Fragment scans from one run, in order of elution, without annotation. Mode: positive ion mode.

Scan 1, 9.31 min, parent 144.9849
mz,intensity
121.967,100
123.964,4
131.961,12
133.961,2
144.984,19

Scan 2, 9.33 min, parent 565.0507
mz,intensity
90.977,33
158.964,31
184.888,16
226.953,39
282.277,38
284.815,17
310.306,30
326.874,25
495.218,15
562.323,15
562.361,16
562.402,16
563.372,51
565.051,100

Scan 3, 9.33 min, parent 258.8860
mz,intensity
90.976,100
110.081,8
147.016,10
156.018,14
165.160,8
190.022,7
190.900,12
203.171,10
212.979,13
213.016,12
228.902,7
241.104,7
257.089,7
257.175,14

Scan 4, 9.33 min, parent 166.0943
mz,intensity
83.058,3
84.044,4
85.047,3
123.088,3
124.086,62
125.091,6
126.073,4
149.075,3
151.008,3
166.098,100

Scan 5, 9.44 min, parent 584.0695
mz,intensity
80.946,15
149.961,15
216.927,14
243.133,15
263.954,14
280.896,24
293.711,15
352.817,19
416.781,22
493.867,15
544.996,17
558.102,15
582.376,89
584.066,100

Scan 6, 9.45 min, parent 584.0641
mz,intensity
168.040,23
190.899,39
206.141,26
216.921,26
237.118,16
250.855,17
280.892,17
282.841,17
399.938,34
420.891,20
574.824,23
581.298,19
582.368,76
584.058,100

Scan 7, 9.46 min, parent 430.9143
mz,intensity
90.978,37
91.982,9
158.962,20
185.894,8
190.017,12
226.950,100
237.013,8
256.933,8
296.101,9
361.225,9
428.306,14
428.344,8
429.138,10
429.276,34

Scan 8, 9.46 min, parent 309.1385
mz,intensity
80.947,64
82.946,89
87.976,53
107.966,86
139.024,97
140.067,100
140.898,61
182.904,75
184.895,72
196.107,83
224.145,64
227.978,67
307.188,86
307.225,58

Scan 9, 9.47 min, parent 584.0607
mz,intensity
80.948,41
158.963,14
226.952,31
248.858,16
342.772,15
350.812,14
352.800,20
399.932,18
416.778,17
446.802,17
560.846,15
581.347,17
582.365,86
584.062,100

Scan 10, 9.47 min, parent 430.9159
mz,intensity
90.976,10
158.962,24
176.975,7
184.885,10
226.951,100
227.953,7
230.144,8
235.961,8
248.165,6
295.881,6
359.211,6
387.173,8
429.283,29
429.321,25

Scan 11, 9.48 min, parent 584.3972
mz,intensity
80.948,9
82.943,8
99.081,7
157.121,8
248.864,14
295.891,8
352.910,7
353.236,7
417.008,8
494.895,13
582.371,28
582.863,20
582.893,24
584.396,100

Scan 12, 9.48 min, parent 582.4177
mz,intensity
82.946,68
173.027,70
177.792,79
223.921,90
226.954,58
243.944,46
284.815,53
342.728,53
344.777,51
399.923,100
528.985,49
559.865,46
579.364,56
579.663,89

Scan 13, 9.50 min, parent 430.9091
mz,intensity
90.978,22
126.102,7
149.015,8
158.966,22
170.034,8
173.115,6
226.951,100
261.029,6
304.983,14
309.125,7
333.152,8
428.304,7
429.280,22
429.337,12

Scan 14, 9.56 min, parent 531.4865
mz,intensity
80.947,4
90.976,10
135.002,7
158.966,20
190.910,4
226.952,100
227.958,5
232.102,4
306.825,4
362.998,4
392.992,5
436.953,4
529.276,4
531.485,53

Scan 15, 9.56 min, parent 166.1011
mz,intensity
80.949,3
81.042,6
83.060,5
107.061,4
110.072,6
123.085,4
124.087,98
125.080,22
125.108,4
126.099,3
137.104,4
148.089,7
151.016,5
166.100,100

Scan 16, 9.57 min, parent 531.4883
mz,intensity
80.947,3
90.975,12
157.127,3
158.963,14
195.972,4
200.952,3
226.952,50
227.949,3
252.874,5
275.133,4
341.067,3
363.867,4
529.557,7
531.484,100

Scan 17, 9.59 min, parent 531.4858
mz,intensity
90.978,3
158.964,8
163.006,2
177.137,1
190.899,2
216.923,1
226.909,3
226.951,35
261.214,1
294.931,2
320.336,1
352.807,1
529.550,2
531.489,100

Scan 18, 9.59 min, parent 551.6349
mz,intensity
80.945,3
87.045,3
204.885,3
216.923,6
298.346,10
299.351,4
337.164,3
375.329,3
487.016,3
548.436,3
548.517,4
548.619,3
548.690,3
551.634,100

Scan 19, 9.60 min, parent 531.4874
mz,intensity
87.042,1
90.976,6
148.082,1
158.960,1
184.884,1
226.906,1
226.950,18
227.956,2
298.987,1
362.942,1
466.978,1
529.385,2
529.566,2
531.488,100

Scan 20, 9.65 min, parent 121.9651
mz,intensity
120.991,9
121.944,8
121.965,100
122.072,27
122.097,48

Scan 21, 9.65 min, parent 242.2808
mz,intensity
85.102,34
90.978,52
107.965,100
161.090,31
173.117,44
184.085,37
192.911,29
203.134,26
216.133,68
226.175,45
228.895,31

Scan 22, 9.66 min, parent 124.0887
mz,intensity
78.872,1
83.059,3
107.047,1
108.064,1
117.896,1
124.087,100

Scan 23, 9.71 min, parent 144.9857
mz,intensity
103.952,3
121.966,100
122.972,3
123.965,5
131.961,13
144.982,28

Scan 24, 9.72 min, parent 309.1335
mz,intensity
80.947,9
106.946,6
107.969,6
172.971,5
184.894,8
184.990,6
213.980,9
233.187,7
237.106,11
265.999,9
307.127,6
307.182,6
307.312,6
309.131,100

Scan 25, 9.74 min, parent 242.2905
mz,intensity
85.099,100
87.973,36
90.976,32
95.078,23
107.967,37
114.957,24
145.032,28
175.031,19
184.882,17
185.097,26
192.871,22
195.970,33
228.061,19

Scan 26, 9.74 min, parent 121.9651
mz,intensity
85.889,9
121.965,100

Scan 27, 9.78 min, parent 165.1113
mz,intensity
82.065,6
83.060,23
96.069,6
107.063,7
119.978,4
122.077,5
124.087,100
125.022,6
125.084,16
147.092,9
148.091,8
149.108,7
163.095,5
165.112,59

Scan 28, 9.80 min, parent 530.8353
mz,intensity
90.977,26
135.091,5
156.942,6
158.966,43
181.046,7
226.951,100
228.107,5
234.019,7
243.947,6
263.951,6
362.896,6
368.950,6
461.003,6
530.838,9

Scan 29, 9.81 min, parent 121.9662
mz,intensity
80.945,6
121.965,100

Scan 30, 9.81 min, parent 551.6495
mz,intensity
104.010,13
107.964,10
158.964,22
216.925,14
238.076,13
285.816,12
297.337,12
298.348,100
365.142,19
381.214,13
420.016,11
481.269,11
539.234,12
548.917,13

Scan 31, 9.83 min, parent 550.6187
mz,intensity
89.059,25
107.963,38
158.967,53
194.891,23
249.025,25
298.344,100
299.348,71
316.975,28
326.921,23
329.292,22
351.009,27
417.228,29
487.243,25
530.843,32

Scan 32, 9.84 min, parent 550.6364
mz,intensity
90.976,47
139.912,18
158.966,19
184.888,30
226.946,21
243.941,29
278.994,18
298.349,100
379.029,23
404.277,18
481.231,24
526.062,24
547.227,16
548.336,19

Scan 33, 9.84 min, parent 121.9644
mz,intensity
82.065,5
83.062,6
121.964,100

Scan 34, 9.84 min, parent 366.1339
mz,intensity
80.947,80
90.976,87
105.068,55
123.040,60
130.077,67
184.893,100
219.127,67
230.981,67
235.168,82
243.098,62
252.882,55
299.133,98
305.138,55
340.980,55

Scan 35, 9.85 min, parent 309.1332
mz,intensity
80.946,4
90.976,4
124.999,4
140.899,4
140.979,9
177.166,9
184.876,6
223.083,6
256.020,6
269.003,4
294.045,4
307.160,7
307.261,5
309.131,100

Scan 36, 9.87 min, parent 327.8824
mz,intensity
90.976,100
91.983,4
92.984,4
121.040,4
132.989,4
139.110,4
158.962,56
190.900,4
191.014,10
197.069,3
202.018,4
233.889,4
273.156,4
326.319,4

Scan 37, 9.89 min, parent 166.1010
mz,intensity
83.063,3
84.045,5
106.074,2
107.048,3
107.061,4
123.077,4
124.087,69
125.077,10
148.087,8
149.079,4
166.097,100

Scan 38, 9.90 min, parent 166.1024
mz,intensity
107.062,5
124.087,100
125.085,8
148.085,9
149.077,7
150.099,5
151.121,4

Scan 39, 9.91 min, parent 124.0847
mz,intensity
83.003,1
84.080,1
107.061,1
108.066,1
124.088,100

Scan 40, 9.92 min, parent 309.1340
mz,intensity
90.979,17
143.018,6
174.936,6
184.211,7
194.029,6
197.238,9
223.134,6
233.213,5
247.105,10
263.951,11
270.272,6
307.154,9
307.225,6
309.130,100

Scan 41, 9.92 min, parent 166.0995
mz,intensity
84.053,6
107.059,4
124.087,75
124.872,3
125.082,9
148.084,5
149.082,4
164.079,5
166.098,100

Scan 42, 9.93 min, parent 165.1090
mz,intensity
84.960,4
107.964,7
111.047,6
119.978,5
121.089,9
121.965,7
122.058,6
122.080,6
124.088,100
125.082,27
147.094,12
148.090,7
149.063,5
149.089,6

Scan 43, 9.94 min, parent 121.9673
mz,intensity
80.938,7
83.057,12
95.057,9
106.052,9
121.967,100

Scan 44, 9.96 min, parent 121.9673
mz,intensity
107.012,7
121.966,100

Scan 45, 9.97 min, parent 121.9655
mz,intensity
105.078,13
121.965,100

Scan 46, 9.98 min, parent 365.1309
mz,intensity
86.992,12
87.983,10
90.976,40
137.056,20
158.963,52
162.999,17
223.096,11
226.953,93
231.100,11
252.879,10
253.108,10
307.161,10
363.197,13
365.136,100

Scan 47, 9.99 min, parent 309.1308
mz,intensity
87.976,9
90.977,7
172.983,13
176.040,7
181.086,12
184.885,6
191.066,8
218.078,6
239.977,6
245.186,8
253.083,9
253.111,10
273.119,7
309.131,100

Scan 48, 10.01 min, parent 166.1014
mz,intensity
123.072,4
124.060,3
124.087,85
125.076,6
126.064,4
128.964,5
146.998,4
148.091,9
149.091,4
150.093,5
166.099,100

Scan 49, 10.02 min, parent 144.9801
mz,intensity
121.966,100
123.963,3
131.961,10
144.982,29

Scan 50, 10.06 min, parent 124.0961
mz,intensity
83.060,100

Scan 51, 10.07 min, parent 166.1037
mz,intensity
81.042,5
84.044,10
84.083,5
89.866,6
92.978,7
107.060,4
109.072,4
124.086,100
125.055,6
125.071,16
125.093,8
147.093,5
148.086,19
148.974,5

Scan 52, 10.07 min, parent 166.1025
mz,intensity
80.947,8
82.064,4
82.950,5
83.060,9
84.046,6
108.046,4
109.077,7
122.098,5
124.039,6
124.086,100
125.082,11
139.984,6
148.078,8
151.107,4

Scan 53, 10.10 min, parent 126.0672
mz,intensity
84.037,18
124.088,16
126.067,100

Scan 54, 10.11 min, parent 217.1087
mz,intensity
80.948,34
82.946,4
87.976,10
90.976,32
148.014,6
158.084,7
163.130,5
188.124,6
190.141,7
212.822,7
217.105,100

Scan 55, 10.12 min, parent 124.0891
mz,intensity
83.062,2
84.056,1
115.966,1
124.087,100

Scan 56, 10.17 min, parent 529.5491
mz,intensity
90.977,35
91.981,6
158.963,40
171.997,8
226.952,100
235.970,6
256.960,6
294.940,13
343.367,6
359.232,8
362.921,7
372.166,7
487.401,7
529.548,52

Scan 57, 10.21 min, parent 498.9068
mz,intensity
90.976,26
158.962,19
168.035,5
178.999,4
214.987,4
225.048,6
226.951,100
227.953,8
294.937,6
361.983,4
365.028,7
437.250,4
457.277,4
495.583,5

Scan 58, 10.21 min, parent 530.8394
mz,intensity
90.977,17
101.071,4
152.965,6
158.964,25
169.090,5
170.018,3
179.103,4
226.953,100
256.945,4
283.266,4
290.137,4
323.037,4
333.326,4
380.925,4

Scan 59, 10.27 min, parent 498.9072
mz,intensity
83.009,5
90.976,33
158.965,16
161.018,6
173.156,6
184.887,6
226.952,100
294.940,5
295.126,7
310.124,9
329.173,6
330.994,7
362.923,10
497.275,5

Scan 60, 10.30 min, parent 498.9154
mz,intensity
90.976,22
158.963,12
163.038,4
181.090,5
226.952,100
227.953,7
256.717,5
263.101,5
295.922,5
355.180,4
362.923,6
371.012,5
462.488,5
496.332,4

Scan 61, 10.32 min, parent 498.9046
mz,intensity
80.947,5
90.975,14
158.961,14
161.012,5
226.952,100
228.943,5
259.888,5
298.981,5
311.133,5
362.919,11
367.203,9
430.919,9
496.331,7
497.286,10

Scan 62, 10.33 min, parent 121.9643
mz,intensity
94.020,17
107.072,12
121.967,100

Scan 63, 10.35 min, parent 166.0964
mz,intensity
104.988,4
107.060,4
109.077,5
121.973,3
123.076,4
124.086,92
125.069,7
125.085,8
125.100,6
147.929,3
147.956,8
166.098,100

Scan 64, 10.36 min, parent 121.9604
mz,intensity
78.931,100
103.957,57
106.063,73

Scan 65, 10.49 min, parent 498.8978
mz,intensity
90.976,40
158.963,39
165.001,7
226.898,11
226.953,100
242.291,6
326.926,7
329.057,6
360.926,7
361.811,7
362.926,23
430.912,9
461.034,7
496.568,10

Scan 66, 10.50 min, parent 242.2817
mz,intensity
90.975,12
99.115,3
106.951,3
107.957,2
142.079,3
149.966,2
158.956,4
175.955,2
213.979,2
237.763,2
242.284,100

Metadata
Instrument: impact
Run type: blank
Method: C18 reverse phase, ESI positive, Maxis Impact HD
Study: Malawi Legume Study
